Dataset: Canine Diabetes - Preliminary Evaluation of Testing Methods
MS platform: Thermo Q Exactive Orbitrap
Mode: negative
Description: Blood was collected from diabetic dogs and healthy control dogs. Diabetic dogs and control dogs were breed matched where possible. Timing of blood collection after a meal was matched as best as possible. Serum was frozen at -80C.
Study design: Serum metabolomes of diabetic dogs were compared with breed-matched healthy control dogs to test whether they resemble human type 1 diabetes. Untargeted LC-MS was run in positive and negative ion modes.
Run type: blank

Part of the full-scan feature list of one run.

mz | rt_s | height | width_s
130.8779 | 907 | 2.7e4 | 8
196.0724 | 907 | 2.5e4 | 3
93.0091 | 908 | 7.0e4 | 3
269.2121 | 908 | 5.0e4 | 2
112.0516 | 908 | 3.4e4 | 3
164.0658 | 908 | 2.6e4 | 1
134.0473 | 908 | 2.8e4 | 4
137.8979 | 908 | 2.6e4 | 2
150.9343 | 908 | 2.3e4 | 6
881.6087 | 908 | 2.7e4 | 1
850.5607 | 908 | 2.3e4 | 3
187.0735 | 909 | 2.9e4 | 2
792.5313 | 909 | 2.2e4 | 3
195.9056 | 909 | 2.5e4 | 2
178.8421 | 910 | 2.2e4 | 1
167.9317 | 910 | 2.4e4 | 2
966.4796 | 910 | 2.0e4 | 2
84.0198 | 910 | 2.8e4 | 3
185.0578 | 910 | 2.4e4 | 1
112.0404 | 910 | 1.9e4 | 10
108.0566 | 911 | 4.3e4 | 7
174.0785 | 911 | 3.8e4 | 2
137.0354 | 911 | 3.2e4 | 4
201.0781 | 911 | 2.8e4 | 1
168.0777 | 911 | 2.7e4 | 3
212.0941 | 911 | 2.3e4 | 2
204.9346 | 911 | 2.5e4 | 2
182.0566 | 911 | 2.4e4 | 4
116.8944 | 912 | 1.2e5 | 8
117.0606 | 912 | 2.2e4 | 5
215.8568 | 912 | 2.2e4 | 2
876.5725 | 912 | 1.9e4 | 3
166.0620 | 912 | 4.5e4 | 5
110.0440 | 912 | 3.0e4 | 6
81.0453 | 912 | 2.6e4 | 3
126.0672 | 912 | 2.5e4 | 2
117.0458 | 912 | 2.5e4 | 1
173.0578 | 912 | 2.2e4 | 3
110.0248 | 912 | 2.1e4 | 3
137.9864 | 912 | 2.1e4 | 3
135.0677 | 912 | 8.3e4 | 1
179.0574 | 912 | 5.9e4 | 4
141.0305 | 912 | 4.5e4 | 1
154.0622 | 912 | 4.4e4 | 1
151.0624 | 912 | 3.9e4 | 6
148.0628 | 912 | 3.9e4 | 1
123.0315 | 912 | 3.7e4 | 3
167.0573 | 912 | 3.5e4 | 2
178.0622 | 912 | 3.5e4 | 2
168.0416 | 912 | 3.2e4 | 1
134.0472 | 912 | 3.1e4 | 1
176.0577 | 912 | 3.0e4 | 2
178.0732 | 912 | 2.9e4 | 1
153.0307 | 912 | 2.8e4 | 1
205.0730 | 912 | 2.5e4 | 2
129.0306 | 912 | 2.4e4 | 2
126.0195 | 912 | 2.2e4 | 2
125.0470 | 912 | 2.0e4 | 2
124.0154 | 912 | 1.9e4 | 5
136.0152 | 912 | 1.9e4 | 1
112.9986 | 913 | 5.6e4 | 12
200.8589 | 913 | 2.4e4 | 7
150.9978 | 914 | 2.3e4 | 5
818.5345 | 914 | 2.1e4 | 4
193.0729 | 914 | 3.1e4 | 6
129.0203 | 914 | 2.2e4 | 2
90.9799 | 915 | 3.4e4 | 12
221.8004 | 915 | 2.3e4 | 4
921.5662 | 915 | 2.1e4 | 2
94.0043 | 915 | 4.9e4 | 4
237.0894 | 916 | 2.6e4 | 2
115.0304 | 916 | 3.0e4 | 2
196.9719 | 916 | 2.2e4 | 2
172.0706 | 916 | 2.1e4 | 7
135.0566 | 916 | 3.6e4 | 3
216.0889 | 916 | 3.2e4 | 4
177.0417 | 916 | 3.1e4 | 3
213.0893 | 916 | 3.7e4 | 3
141.0207 | 916 | 5.4e4 | 3
210.0784 | 916 | 4.0e4 | 3
123.0395 | 916 | 3.3e4 | 3
199.0737 | 916 | 3.2e4 | 2
119.0487 | 916 | 3.0e4 | 2
121.0598 | 916 | 3.0e4 | 3
168.0312 | 916 | 2.6e4 | 4
135.0392 | 916 | 2.3e4 | 2
125.0550 | 916 | 2.2e4 | 4
214.0734 | 917 | 4.2e4 | 4
118.0045 | 917 | 3.4e4 | 2
200.0941 | 917 | 3.3e4 | 6
191.0938 | 917 | 3.1e4 | 5
223.0736 | 917 | 2.9e4 | 2
133.0156 | 917 | 2.1e4 | 2
180.9233 | 917 | 2.0e4 | 3
124.0154 | 917 | 1.9e4 | 2
116.8945 | 917 | 1.2e5 | 8
840.5796 | 917 | 2.4e4 | 1
117.0613 | 918 | 2.5e4 | 2
84.0218 | 918 | 1.9e4 | 6
95.0248 | 918 | 1.2e5 | 7
94.0406 | 918 | 3.5e4 | 1
185.0830 | 918 | 2.8e4 | 1
201.0780 | 918 | 2.6e4 | 1
96.0087 | 918 | 2.5e4 | 4
135.0201 | 918 | 2.4e4 | 6
216.0889 | 918 | 2.4e4 | 1
130.0285 | 918 | 3.1e4 | 2
311.1685 | 919 | 2.5e4 | 3
316.7791 | 919 | 2.0e4 | 4
921.5652 | 919 | 2.1e4 | 4
93.0092 | 920 | 7.0e4 | 2
90.9812 | 920 | 3.2e4 | 3
81.0453 | 920 | 2.3e4 | 1
132.0319 | 921 | 2.7e4 | 3
119.0612 | 921 | 2.4e4 | 2
164.0659 | 921 | 2.7e4 | 2
191.0938 | 921 | 2.6e4 | 2
210.0784 | 921 | 4.3e4 | 3
156.0315 | 921 | 4.1e4 | 3
435.3482 | 921 | 2.9e4 | 6
241.0839 | 921 | 1.9e4 | 3
187.0734 | 921 | 2.3e4 | 2
150.9414 | 922 | 2.9e4 | 5
318.7789 | 922 | 2.7e4 | 5
219.8535 | 923 | 3.3e4 | 5
163.9313 | 923 | 2.2e4 | 4
93.0091 | 923 | 6.4e4 | 3
155.0461 | 923 | 3.2e4 | 5
102.0096 | 923 | 2.2e4 | 1
174.0671 | 923 | 2.0e4 | 1
106.0116 | 923 | 1.9e4 | 2
842.5478 | 923 | 3.0e4 | 3
201.0780 | 923 | 2.8e4 | 2
196.9717 | 923 | 2.6e4 | 2
252.1001 | 923 | 2.3e4 | 2
127.8971 | 924 | 2.8e4 | 1
175.8872 | 924 | 2.2e4 | 3
284.8412 | 925 | 2.2e4 | 2
816.5308 | 925 | 2.7e4 | 2
198.8970 | 925 | 2.0e4 | 4
146.0723 | 925 | 4.8e4 | 11
200.0940 | 925 | 3.4e4 | 5
81.0452 | 925 | 3.4e4 | 2
110.0439 | 925 | 3.3e4 | 4
204.0888 | 925 | 3.3e4 | 2
135.0393 | 925 | 3.2e4 | 1
115.0304 | 925 | 3.0e4 | 1
130.0284 | 925 | 2.9e4 | 2
212.0944 | 925 | 2.8e4 | 1
158.0549 | 925 | 2.8e4 | 1
228.0890 | 925 | 2.8e4 | 2
151.0129 | 925 | 2.1e4 | 2
255.0999 | 925 | 2.1e4 | 3
172.0703 | 925 | 2.0e4 | 4
199.0630 | 925 | 1.9e4 | 1
185.0829 | 925 | 3.5e4 | 1
132.0319 | 925 | 3.3e4 | 2
134.0597 | 926 | 2.5e4 | 5
133.0155 | 926 | 2.4e4 | 2
124.0153 | 926 | 1.9e4 | 3
220.1467 | 926 | 7.4e4 | 3
112.9987 | 927 | 4.5e4 | 4
83.9300 | 927 | 2.0e4 | 3
857.6028 | 927 | 2.4e4 | 4
843.5518 | 927 | 2.0e4 | 6
178.0621 | 927 | 2.7e4 | 3
88.9876 | 927 | 2.8e4 | 6
140.9397 | 927 | 1.9e4 | 3
173.0579 | 927 | 2.2e4 | 4
130.9364 | 928 | 2.0e4 | 1
204.9346 | 928 | 2.9e4 | 5
94.9804 | 929 | 2.4e4 | 4
174.0671 | 929 | 1.9e4 | 5
117.0609 | 929 | 2.1e4 | 2
196.9024 | 930 | 2.0e4 | 7
105.0329 | 930 | 2.1e4 | 2
87.0196 | 930 | 2.0e4 | 2
901.5846 | 930 | 1.9e4 | 5
144.0443 | 930 | 2.9e4 | 2
207.9346 | 930 | 1.9e4 | 6
197.0579 | 930 | 2.2e4 | 3
144.0201 | 930 | 2.1e4 | 1
162.8424 | 931 | 2.8e4 | 2
127.8972 | 931 | 2.5e4 | 3
164.8389 | 931 | 3.4e4 | 32
168.0777 | 931 | 3.1e4 | 1
117.0457 | 931 | 2.9e4 | 1
196.0723 | 931 | 2.5e4 | 2
227.1050 | 931 | 2.1e4 | 2
142.0159 | 931 | 2.0e4 | 3
181.0731 | 931 | 1.9e4 | 2
200.0940 | 932 | 3.3e4 | 1
93.0203 | 932 | 3.0e4 | 2
168.0313 | 932 | 2.9e4 | 1
187.0735 | 932 | 2.8e4 | 4
159.0419 | 932 | 2.2e4 | 2
316.7791 | 932 | 2.2e4 | 8
117.0605 | 932 | 1.9e4 | 1
900.5820 | 932 | 2.6e4 | 11
169.8635 | 933 | 2.0e4 | 4
